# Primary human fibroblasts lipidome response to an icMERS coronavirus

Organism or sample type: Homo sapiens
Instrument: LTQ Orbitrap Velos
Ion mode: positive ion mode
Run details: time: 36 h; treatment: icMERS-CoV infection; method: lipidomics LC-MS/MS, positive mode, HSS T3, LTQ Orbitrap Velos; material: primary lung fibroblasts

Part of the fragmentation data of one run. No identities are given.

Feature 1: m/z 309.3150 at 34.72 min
# dominant (> 25 %)
109.1404 / 249.2381 / 291.3445
# intermediate (5–25 %)
81.0542 / 97.0831 / 111.1320 / 123.0469 / 137.1705 / 165.1071 / 193.2350 / 211.2594 / 221.1913 / 225.2434 / 233.1872 / 235.1819 / 245.2160 / 253.2548 / 267.2238

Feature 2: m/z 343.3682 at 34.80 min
# dominant (> 25 %)
240.2604 / 243.0479 / 325.3673
# intermediate (5–25 %)
133.0196 / 139.1861 / 180.1812 / 211.0711 / 227.8541 / 259.2287 / 269.2044 / 271.2296 / 281.1903 / 287.1881 / 298.2707 / 301.2864 / 311.1298 / 326.3463 / 327.2696

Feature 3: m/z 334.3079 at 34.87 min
# dominant (> 25 %)
97.0938 / 203.2135 / 249.9977 / 257.1764 / 278.1652 / 309.0116 / 316.3744 / 317.3614
# intermediate (5–25 %)
212.0840 / 220.1100 / 281.2811 / 286.0290 / 288.2719 / 290.2656 / 293.3539 / 298.3514 / 299.2692 / 302.3065

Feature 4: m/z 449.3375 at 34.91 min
# dominant (> 25 %)
431.4579
# intermediate (5–25 %)
123.1368 / 268.2860 / 361.3087 / 364.0087 / 376.3554 / 388.3044 / 389.2893 / 393.4285 / 403.4090 / 404.3034 / 405.3052 / 413.4524 / 430.8120 / 432.3069 / 433.2229
# minor (≤ 5 %)
229.1736 / 331.3355

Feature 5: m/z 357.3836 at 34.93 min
# dominant (> 25 %)
312.3555 / 339.3748 / 340.4186
# intermediate (5–25 %)
174.0946 / 183.1506 / 257.2567 / 259.1742 / 281.2681 / 296.3604 / 348.9346
# minor (≤ 5 %)
115.1015 / 176.1795 / 177.2106 / 219.0436 / 271.3318 / 273.0970 / 276.1470 / 291.0529

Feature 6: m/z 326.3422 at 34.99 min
# dominant (> 25 %)
250.9627 / 308.3620 / 309.2542
# intermediate (5–25 %)
125.1238 / 132.1361 / 164.1132 / 175.0289 / 183.0619 / 239.2537 / 241.1056 / 266.2004 / 267.1118 / 291.3456 / 310.3492
# minor (≤ 5 %)
242.0379 / 282.2156 / 298.3044 / 318.1953

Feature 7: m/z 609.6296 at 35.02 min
# dominant (> 25 %)
312.3494 / 355.1219
# intermediate (5–25 %)
549.5926 / 553.4771 / 574.4547 / 591.4745 / 592.4835
# minor (≤ 5 %)
239.0917 / 281.0307 / 371.2917 / 447.5342 / 489.2863 / 503.7179 / 525.2623 / 551.3067 / 577.3005

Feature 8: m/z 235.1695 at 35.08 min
# dominant (> 25 %)
118.0500 / 217.2119
# intermediate (5–25 %)
163.1736 / 175.0670 / 179.0276 / 193.0522 / 207.2094 / 217.9375
# minor (≤ 5 %)
121.0615 / 137.1508 / 151.0669 / 157.0694 / 161.1972 / 173.0278 / 174.1402 / 177.1555 / 188.9824 / 194.0752

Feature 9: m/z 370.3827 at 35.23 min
# dominant (> 25 %)
352.3626
# intermediate (5–25 %)
335.4157
# minor (≤ 5 %)
97.0498 / 110.1246 / 167.1859 / 176.1051 / 190.2133 / 265.2182 / 267.2530 / 286.1975 / 307.3643 / 310.2964 / 311.2461 / 325.3917 / 328.1312 / 342.4219 / 355.1225

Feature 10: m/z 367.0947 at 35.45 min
# dominant (> 25 %)
309.0229 / 349.3672
# intermediate (5–25 %)
95.0716 / 97.1056 / 109.0376 / 111.1027 / 123.1044 / 125.0782 / 127.1652 / 134.9131 / 137.0430 / 149.1298 / 177.1794 / 191.1363 / 233.2188 / 255.2439 / 310.3546 / 340.2365

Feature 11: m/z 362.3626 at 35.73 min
# dominant (> 25 %)
344.4082 / 345.3659
# intermediate (5–25 %)
165.1081 / 182.0744 / 188.0693 / 189.2116 / 193.2345 / 232.0674 / 236.2893 / 274.0428 / 277.1818 / 299.3195 / 304.3701 / 316.3481 / 317.2782 / 319.3497 / 320.8955 / 327.3544

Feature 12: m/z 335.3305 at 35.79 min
# dominant (> 25 %)
109.1011 / 123.1169 / 335.3336
# intermediate (5–25 %)
95.0851 / 97.0646 / 97.1009 / 107.0858 / 111.1168 / 121.1014 / 125.0960 / 125.1325 / 128.9541 / 137.1323 / 149.1322 / 151.1482 / 167.1431 / 191.1799 / 317.3210

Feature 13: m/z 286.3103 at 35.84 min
# dominant (> 25 %)
268.2784 / 286.3061
# intermediate (5–25 %)
105.0018 / 111.0400 / 175.0740 / 177.1322 / 189.8515 / 202.2100 / 214.0872 / 226.1991 / 240.2648 / 244.1600 / 269.2362 / 270.2295
# minor (≤ 5 %)
185.0715 / 232.1853 / 250.2462 / 258.2604

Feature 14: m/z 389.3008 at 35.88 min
# dominant (> 25 %)
371.3401 / 372.3007
# intermediate (5–25 %)
122.9888 / 131.9870 / 135.0705 / 143.0677 / 144.1366 / 148.9178 / 165.0483 / 204.2030 / 278.8358 / 331.1607 / 345.1648 / 347.3975 / 353.6618 / 358.4276 / 361.3042 / 387.3110

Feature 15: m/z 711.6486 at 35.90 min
# dominant (> 25 %)
535.4203 / 565.5673 / 587.6788 / 609.3457 / 627.4347 / 652.0977 / 652.8560 / 653.9417 / 664.2824 / 666.6985 / 693.6129 / 694.5591
# intermediate (5–25 %)
455.3461 / 474.5234 / 485.4185 / 615.5611 / 629.6019 / 649.6642

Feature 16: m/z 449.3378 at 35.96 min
# dominant (> 25 %)
389.4102 / 431.4169
# intermediate (5–25 %)
109.1425 / 163.1079 / 165.0243 / 230.1757 / 277.2947 / 291.2010 / 295.1951 / 335.4055 / 376.3374 / 390.1569 / 391.3593 / 392.3212 / 393.3801 / 404.3953 / 405.9369 / 433.2088

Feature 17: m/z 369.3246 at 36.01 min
# dominant (> 25 %)
351.3450 / 369.3241
# minor (≤ 5 %)
112.0754 / 123.1504 / 167.2071 / 295.2830 / 316.8572 / 324.3236 / 327.0798

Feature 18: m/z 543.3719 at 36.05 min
# dominant (> 25 %)
483.4143 / 508.3733 / 525.2608 / 526.3987
# intermediate (5–25 %)
168.1332 / 251.2074 / 389.4425 / 411.2447 / 471.0069 / 481.4312 / 484.3102 / 485.4460 / 487.4660 / 496.3984 / 501.3172 / 515.4847 / 534.5956 / 538.4271

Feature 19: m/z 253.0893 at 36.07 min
# dominant (> 25 %)
195.0423 / 235.2342
# intermediate (5–25 %)
59.0120 / 81.0510 / 127.0056 / 137.0922 / 139.1028 / 149.1403 / 151.0743 / 175.1514 / 176.9695 / 193.0631 / 207.2403 / 211.1142 / 217.1957 / 218.1065 / 225.1857 / 236.1664

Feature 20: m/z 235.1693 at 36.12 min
# dominant (> 25 %)
118.1572 / 217.1392
# intermediate (5–25 %)
111.1140 / 133.0786 / 151.0217 / 175.1251 / 177.1469 / 179.0607 / 193.1437 / 218.1853
# minor (≤ 5 %)
103.1377 / 109.1497 / 123.0102 / 129.0956 / 130.9874 / 157.0712 / 180.1798 / 219.0905

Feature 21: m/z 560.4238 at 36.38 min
# dominant (> 25 %)
473.5531 / 501.4510 / 515.3950 / 542.5239 / 543.4167
# intermediate (5–25 %)
223.1169 / 300.8449 / 310.0436 / 431.3662 / 441.4882 / 472.9065 / 475.1053 / 486.6521 / 514.5229 / 517.0569 / 524.4316 / 541.5811 / 552.3422

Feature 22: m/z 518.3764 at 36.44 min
# dominant (> 25 %)
361.1927 / 417.2555 / 473.3176

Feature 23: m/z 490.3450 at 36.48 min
# dominant (> 25 %)
472.4071 / 473.3893
# intermediate (5–25 %)
219.1644 / 279.2804 / 376.3326 / 377.2234 / 385.3928 / 391.2209 / 395.3581 / 405.0688 / 430.9794 / 432.1633 / 434.2045 / 445.4514 / 446.3457 / 448.3512 / 455.2393 / 481.4858

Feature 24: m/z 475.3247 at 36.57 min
# dominant (> 25 %)
362.1962 / 363.1989 / 418.2592 / 419.2616
# intermediate (5–25 %)
361.1923 / 475.3245
# minor (≤ 5 %)
306.1334 / 307.1360

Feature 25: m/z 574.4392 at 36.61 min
# dominant (> 25 %)
311.3848 / 403.7437 / 429.4701 / 447.5331 / 473.4586 / 474.3571 / 475.5292 / 515.5507 / 529.4197 / 531.3174 / 538.6859 / 556.5807 / 557.4972 / 565.4380
# intermediate (5–25 %)
241.2011 / 383.3748 / 517.3083 / 539.5256

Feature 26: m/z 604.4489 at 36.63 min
# dominant (> 25 %)
131.9964 / 473.3994 / 586.7841 / 587.5651
# intermediate (5–25 %)
502.4534 / 517.4426 / 544.4041 / 545.3951 / 546.5460 / 577.2250
# minor (≤ 5 %)
474.3657 / 485.1828 / 509.7466 / 529.2205 / 558.1574 / 559.4885 / 561.0565 / 569.1419

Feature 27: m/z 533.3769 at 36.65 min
# dominant (> 25 %)
473.5499 / 474.4763 / 515.5929
# intermediate (5–25 %)
123.0429 / 259.1722 / 300.2208 / 445.4740 / 491.3399 / 497.3767 / 498.3100 / 514.7703 / 516.5762 / 524.7986
# minor (≤ 5 %)
317.2957 / 379.3691 / 435.5068 / 489.7529 / 525.8161

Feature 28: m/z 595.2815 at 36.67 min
# dominant (> 25 %)
239.2304 / 578.2460
# intermediate (5–25 %)
322.0599 / 539.7083 / 576.9616
# minor (≤ 5 %)
137.0831 / 414.9377 / 437.3060 / 457.2773 / 510.4209 / 537.4088 / 558.1310 / 587.3952

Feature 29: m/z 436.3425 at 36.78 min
# dominant (> 25 %)
391.2482 / 419.3123
# intermediate (5–25 %)
418.3567
# minor (≤ 5 %)
376.2667 / 377.3431 / 392.1953

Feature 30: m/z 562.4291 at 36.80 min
# dominant (> 25 %)
467.2010 / 477.4017 / 544.4741 / 545.4713
# intermediate (5–25 %)
329.0998 / 364.2815 / 460.4421 / 476.5608 / 484.1581 / 488.0337 / 502.2971 / 506.4009 / 517.3016 / 518.2084 / 519.1379 / 527.1484 / 546.4995 / 553.9514

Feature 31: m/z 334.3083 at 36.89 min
# dominant (> 25 %)
97.0920 / 176.1112 / 180.1005 / 185.1761 / 189.1312 / 192.2237 / 202.2503 / 215.1733 / 228.2628 / 243.2551 / 250.1093 / 259.9596 / 289.1511 / 298.1733 / 317.3309
# intermediate (5–25 %)
149.0790 / 278.2410 / 290.9816

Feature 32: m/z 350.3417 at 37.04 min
# dominant (> 25 %)
86.1081 / 332.2655 / 333.3004
# intermediate (5–25 %)
84.9427 / 128.9718 / 182.1051 / 183.1735 / 211.2523 / 237.0813 / 248.2640 / 252.2967 / 264.8647 / 265.9962 / 276.1490 / 288.0975 / 290.9036 / 309.3285 / 315.2723

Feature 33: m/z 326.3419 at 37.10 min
# dominant (> 25 %)
251.0438 / 308.2074 / 309.2974
# intermediate (5–25 %)
132.1404 / 175.0491 / 179.0777 / 195.1787 / 242.2017 / 245.1461 / 248.1013 / 263.1776 / 266.1130 / 267.1462 / 290.2800 / 298.2940 / 310.2862 / 317.7581
# minor (≤ 5 %)
99.0625

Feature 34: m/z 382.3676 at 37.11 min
# dominant (> 25 %)
323.3306 / 354.3741 / 382.3712
# intermediate (5–25 %)
270.3153 / 364.3599
# minor (≤ 5 %)
109.1011 / 114.8636 / 274.0687 / 323.6802 / 327.0786 / 348.0694

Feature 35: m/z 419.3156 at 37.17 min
# dominant (> 25 %)
85.0275 / 127.0461 / 275.0961 / 293.1497
# intermediate (5–25 %)
113.1167 / 141.0454 / 148.9960 / 261.1106 / 279.1415 / 289.2010 / 401.3416
# minor (≤ 5 %)
167.1292 / 307.2880

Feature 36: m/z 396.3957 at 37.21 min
# dominant (> 25 %)
378.3410 / 379.2855
# intermediate (5–25 %)
111.0167 / 165.0674 / 193.1569 / 311.0488 / 311.9398 / 336.1259 / 337.2863 / 347.2801 / 351.2516 / 352.3932 / 354.3311 / 360.4104 / 364.3233 / 368.3982
# minor (≤ 5 %)
256.2774 / 268.1798

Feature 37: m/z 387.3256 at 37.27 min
# dominant (> 25 %)
201.1817 / 369.3585
# intermediate (5–25 %)
173.1696 / 219.1921 / 255.0688 / 302.2806 / 327.1698 / 329.2093 / 370.3680 / 371.3143
# minor (≤ 5 %)
161.1696 / 217.2026 / 242.2296 / 265.2765 / 269.2082 / 273.2028 / 295.3144 / 313.2527

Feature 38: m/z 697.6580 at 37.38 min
# dominant (> 25 %)
340.0045 / 360.4013 / 404.9569 / 518.4500 / 520.3820 / 536.6324 / 577.4789 / 578.7302 / 599.6093 / 637.6969 / 638.5805 / 679.7297 / 680.5875 / 681.4852 / 689.0319 / 697.6494
# intermediate (5–25 %)
600.3547 / 652.7260

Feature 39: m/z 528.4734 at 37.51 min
# dominant (> 25 %)
444.2966 / 470.5125 / 510.4941 / 511.3994 / 519.8006
# intermediate (5–25 %)
328.8374 / 408.4714 / 427.0319 / 440.4958 / 442.4185 / 443.2160 / 468.4827 / 469.7450 / 482.3998 / 483.5155 / 485.4026 / 493.3850 / 507.3560

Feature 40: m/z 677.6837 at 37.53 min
# dominant (> 25 %)
338.3456 / 339.3275 / 340.3325
# intermediate (5–25 %)
659.5706 / 661.4855
# minor (≤ 5 %)
184.0619 / 277.2545 / 323.3341 / 436.4442 / 547.8972 / 592.3511 / 619.5539 / 633.2762 / 636.7876 / 660.5397

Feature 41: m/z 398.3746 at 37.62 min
# dominant (> 25 %)
100.0761 / 119.9033 / 128.0706 / 172.9709 / 230.1994 / 334.3383 / 352.3593

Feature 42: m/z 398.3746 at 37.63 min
# dominant (> 25 %)
299.1912 / 380.3732 / 381.3727
# intermediate (5–25 %)
111.0206 / 128.0343 / 224.2148 / 271.9702 / 280.2621 / 300.1734 / 301.1506 / 314.0987 / 328.2312 / 335.1901 / 362.2406
# minor (≤ 5 %)
137.0828 / 255.2496 / 271.2638 / 297.3167

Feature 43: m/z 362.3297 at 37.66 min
# dominant (> 25 %)
301.9786 / 318.1720 / 344.3654 / 345.4138
# intermediate (5–25 %)
112.0414 / 159.1896 / 175.0561 / 176.1181 / 187.1634 / 215.2384 / 220.0994 / 258.3257 / 270.2486 / 281.3207 / 306.1945 / 320.1191 / 326.3615 / 334.2594

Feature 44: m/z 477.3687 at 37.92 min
# dominant (> 25 %)
459.4655 / 460.3909
# intermediate (5–25 %)
209.1296 / 295.1685 / 349.2507 / 415.2967 / 416.1521 / 417.2751 / 419.4407 / 433.9415 / 441.5154
# minor (≤ 5 %)
319.1933 / 351.1650 / 367.3389 / 389.3986 / 392.7436 / 421.3372 / 436.3394

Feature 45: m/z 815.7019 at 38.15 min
# dominant (> 25 %)
184.0198 / 797.9258
# intermediate (5–25 %)
630.7614 / 635.6092 / 713.4412
# minor (≤ 5 %)
226.2598 / 375.3036 / 437.4478 / 475.5378 / 620.7416 / 643.7810 / 674.6964 / 687.4973 / 741.8445 / 755.7346 / 756.6408 / 757.9457 / 798.8327

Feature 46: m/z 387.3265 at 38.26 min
# dominant (> 25 %)
201.0512 / 369.3455
# intermediate (5–25 %)
370.1785
# minor (≤ 5 %)
123.0434 / 173.0609 / 175.1344 / 202.0611 / 219.1449 / 229.1277 / 261.1189 / 267.2156 / 312.3398 / 313.2318 / 327.2010 / 331.1861 / 341.4207 / 345.3732 / 351.8583

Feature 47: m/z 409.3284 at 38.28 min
# dominant (> 25 %)
391.4205
# intermediate (5–25 %)
111.1152 / 137.1511 / 151.1115 / 165.1268 / 191.1941 / 237.1786 / 249.3032 / 251.3185 / 267.1691 / 335.3505 / 343.4264 / 349.4186 / 350.6721 / 353.3651 / 373.4544 / 392.3544 / 400.9142

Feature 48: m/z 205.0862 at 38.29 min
# dominant (> 25 %)
149.1321 / 162.9291 / 164.9213 / 187.9238
# intermediate (5–25 %)
94.0402

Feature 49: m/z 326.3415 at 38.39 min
# dominant (> 25 %)
251.0044 / 308.1947
# intermediate (5–25 %)
133.1545 / 137.0407 / 146.9417 / 174.8818 / 214.1747 / 220.1703 / 237.2281 / 241.0136 / 266.1188 / 269.1134 / 273.7186 / 281.2245 / 290.2949 / 298.3330 / 309.2246 / 318.1949

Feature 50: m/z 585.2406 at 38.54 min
# dominant (> 25 %)
211.1710 / 567.6862 / 568.3252
# intermediate (5–25 %)
340.0565
# minor (≤ 5 %)
311.3776 / 325.3592 / 427.3904 / 523.4924 / 525.4307 / 541.4501 / 542.8163 / 565.3452

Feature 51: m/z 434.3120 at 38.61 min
# dominant (> 25 %)
311.1835 / 417.4652
# intermediate (5–25 %)
105.0672 / 251.3184 / 293.2434 / 321.2374 / 322.2562 / 323.0330 / 325.0715 / 339.2944 / 371.2232 / 375.8523 / 398.4211
# minor (≤ 5 %)
262.9090 / 290.1773 / 399.3744 / 402.3637 / 425.7731

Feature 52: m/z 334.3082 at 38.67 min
# dominant (> 25 %)
133.0370 / 202.2579 / 221.2254 / 247.1481 / 250.2029 / 260.1409 / 274.2764 / 292.1736
# intermediate (5–25 %)
112.9640 / 124.0968 / 141.1104 / 173.0884 / 194.2074 / 226.0743 / 236.2117 / 276.2296 / 277.2839 / 316.1471

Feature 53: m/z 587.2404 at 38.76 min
# dominant (> 25 %)
569.7985 / 570.4694
# intermediate (5–25 %)
211.2176 / 341.1670 / 342.1699
# minor (≤ 5 %)
265.1582 / 305.3224 / 340.1372 / 459.2221 / 500.7111 / 502.7386 / 523.8878 / 526.7581 / 529.5338 / 541.7053 / 543.5975 / 557.6998 / 568.0676

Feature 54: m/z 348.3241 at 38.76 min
# dominant (> 25 %)
348.3247
# minor (≤ 5 %)
100.0078 / 146.1900 / 283.9265 / 326.3346

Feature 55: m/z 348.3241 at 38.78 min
# dominant (> 25 %)
108.9439 / 288.1692 / 306.2432 / 330.3652 / 331.3158
# intermediate (5–25 %)
107.0266 / 114.0942 / 119.0953 / 124.1154 / 137.1606 / 140.1703 / 169.1843 / 195.0920 / 207.2243 / 236.2758 / 274.3449 / 312.2926 / 323.1068

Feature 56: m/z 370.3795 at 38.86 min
# dominant (> 25 %)
259.1913 / 353.3874
# intermediate (5–25 %)
111.1228 / 129.0312 / 147.0683 / 241.1436 / 268.2855 / 283.2817 / 287.1618 / 313.2819 / 315.2999 / 355.1277
# minor (≤ 5 %)
87.9929 / 133.0896 / 239.1432 / 253.1123 / 356.1192 / 362.9490

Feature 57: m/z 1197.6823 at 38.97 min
# dominant (> 25 %)
884.6678 / 1179.7234
# intermediate (5–25 %)
336.0598

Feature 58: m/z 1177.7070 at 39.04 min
# dominant (> 25 %)
885.7581 / 886.7410
# intermediate (5–25 %)
884.7654
# minor (≤ 5 %)
1133.9061 / 1159.8912

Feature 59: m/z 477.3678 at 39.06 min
# dominant (> 25 %)
459.5534
# intermediate (5–25 %)
315.2828 / 365.2657 / 417.5098 / 419.4727 / 421.4801 / 426.6967 / 432.4273 / 435.3698 / 442.4895 / 460.3685
# minor (≤ 5 %)
165.1761 / 207.2246 / 243.0172 / 271.2314 / 333.7116 / 350.3346 / 375.4636

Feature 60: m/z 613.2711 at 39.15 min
# dominant (> 25 %)
358.1873 / 555.4772 / 594.7081 / 595.6773 / 596.5862
# intermediate (5–25 %)
217.0934 / 339.3586 / 355.1205 / 357.1823 / 381.2288 / 483.5526 / 524.5762 / 528.2375 / 531.8479 / 553.3685 / 567.4936 / 568.8135 / 585.7256

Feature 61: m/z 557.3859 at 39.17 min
# dominant (> 25 %)
497.2698 / 499.2792 / 539.5605 / 540.5438 / 549.2505
# intermediate (5–25 %)
251.0696 / 394.9078 / 447.7484 / 463.5101 / 471.3228 / 481.4820 / 500.3303 / 510.3509 / 521.1849 / 522.7981 / 525.3054 / 538.4533 / 541.4465

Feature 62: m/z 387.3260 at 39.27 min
# dominant (> 25 %)
201.0771 / 331.2389 / 352.3542 / 369.4430 / 370.3348
# intermediate (5–25 %)
173.1052 / 219.1367
# minor (≤ 5 %)
109.0892 / 149.0352 / 187.1262 / 202.0542 / 233.0810 / 243.1923 / 289.3446 / 321.3598 / 323.2306 / 327.3271 / 329.2845

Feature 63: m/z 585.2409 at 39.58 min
# dominant (> 25 %)
567.5930 / 568.3422
# intermediate (5–25 %)
211.1286 / 340.0685 / 419.3224 / 440.7889 / 493.1390 / 500.3574 / 525.3673 / 526.1812 / 527.2796 / 541.0328 / 549.3900 / 566.6823
# minor (≤ 5 %)
416.5124 / 472.6792 / 483.4931 / 511.3411

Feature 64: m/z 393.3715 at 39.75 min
# dominant (> 25 %)
357.3381 / 375.2740 / 376.3626
# intermediate (5–25 %)
123.0927 / 149.0661 / 150.0142 / 151.0420 / 155.0254 / 249.2100 / 263.2130 / 277.2193 / 279.1962 / 280.1346 / 281.2062 / 305.3661 / 335.3356 / 347.4319 / 361.3694

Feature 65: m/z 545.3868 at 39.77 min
# dominant (> 25 %)
485.2727 / 527.4915 / 528.4880
# intermediate (5–25 %)
154.0625 / 377.2735 / 379.9870 / 429.2014 / 433.1122 / 444.2704 / 457.4826 / 469.0415 / 489.4954 / 499.6527 / 500.6057 / 501.6594 / 510.4436 / 526.7568 / 537.5361

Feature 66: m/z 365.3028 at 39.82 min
# dominant (> 25 %)
347.2761
# intermediate (5–25 %)
109.0810 / 111.0065 / 123.0582 / 163.1135 / 203.1246 / 211.1915 / 291.2531 / 305.2384 / 307.1813 / 323.3123 / 348.3745
# minor (≤ 5 %)
155.0521 / 193.1698 / 219.1198 / 281.1352 / 308.3040 / 309.2984

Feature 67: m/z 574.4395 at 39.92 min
# dominant (> 25 %)
265.2915 / 309.3154 / 327.1120 / 339.4018 / 487.2810 / 516.4535 / 518.4254 / 556.3700 / 557.5193
# intermediate (5–25 %)
340.3826 / 399.3748 / 469.5261 / 489.2776 / 511.4989 / 515.3206 / 528.3066 / 538.3746 / 539.5067

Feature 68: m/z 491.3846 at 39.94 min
# dominant (> 25 %)
473.4660
# intermediate (5–25 %)
247.2588 / 385.2315 / 403.4359 / 406.0927 / 417.4909 / 431.3975 / 435.4649 / 445.5464 / 455.5471 / 456.5327 / 474.4113 / 482.9867
# minor (≤ 5 %)
109.0875 / 223.2602 / 345.4277 / 402.4677 / 472.3698

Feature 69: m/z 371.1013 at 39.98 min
# dominant (> 25 %)
266.9988 / 285.0096 / 355.0700
# intermediate (5–25 %)
195.0358 / 268.2620 / 325.3306 / 342.3735
# minor (≤ 5 %)
91.0567 / 106.0863 / 111.0443 / 128.9536 / 149.0455 / 203.1443 / 281.0528 / 295.3157 / 299.0567 / 339.0385 / 352.3621

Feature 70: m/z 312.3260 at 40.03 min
# dominant (> 25 %)
252.1346 / 276.2788 / 294.3663 / 295.2119
# intermediate (5–25 %)
71.0251 / 81.0543 / 82.9995 / 110.9455 / 118.1320 / 166.2070 / 182.7938 / 192.1419 / 206.2268 / 214.2352 / 225.1952 / 259.2022 / 270.1462 / 296.0664

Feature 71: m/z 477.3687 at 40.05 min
# dominant (> 25 %)
459.4726 / 460.4385
# intermediate (5–25 %)
313.3196 / 365.0129 / 389.4634 / 417.3130 / 419.4237 / 422.4504 / 432.4429
# minor (≤ 5 %)
123.0726 / 193.1564 / 229.1735 / 305.2879 / 403.4403 / 428.4200 / 435.3863 / 449.7155 / 469.1950

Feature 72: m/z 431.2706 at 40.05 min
# dominant (> 25 %)
375.2080
# intermediate (5–25 %)
98.9839 / 149.0231 / 208.9528 / 311.2938 / 319.1457 / 431.2695
# minor (≤ 5 %)
125.1324 / 128.9527 / 210.9500

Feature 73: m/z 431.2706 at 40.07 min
# dominant (> 25 %)
375.2466
# intermediate (5–25 %)
125.0221 / 289.1746 / 307.2365 / 319.0659 / 320.9866 / 413.3535
# minor (≤ 5 %)
141.1697 / 273.1523 / 343.0316

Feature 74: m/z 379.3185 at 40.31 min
# dominant (> 25 %)
379.3203
# intermediate (5–25 %)
109.1013 / 123.1170
# minor (≤ 5 %)
111.1166 / 127.0756 / 137.1324 / 151.1472 / 195.2243 / 201.7752 / 245.8938 / 255.1985 / 344.2617
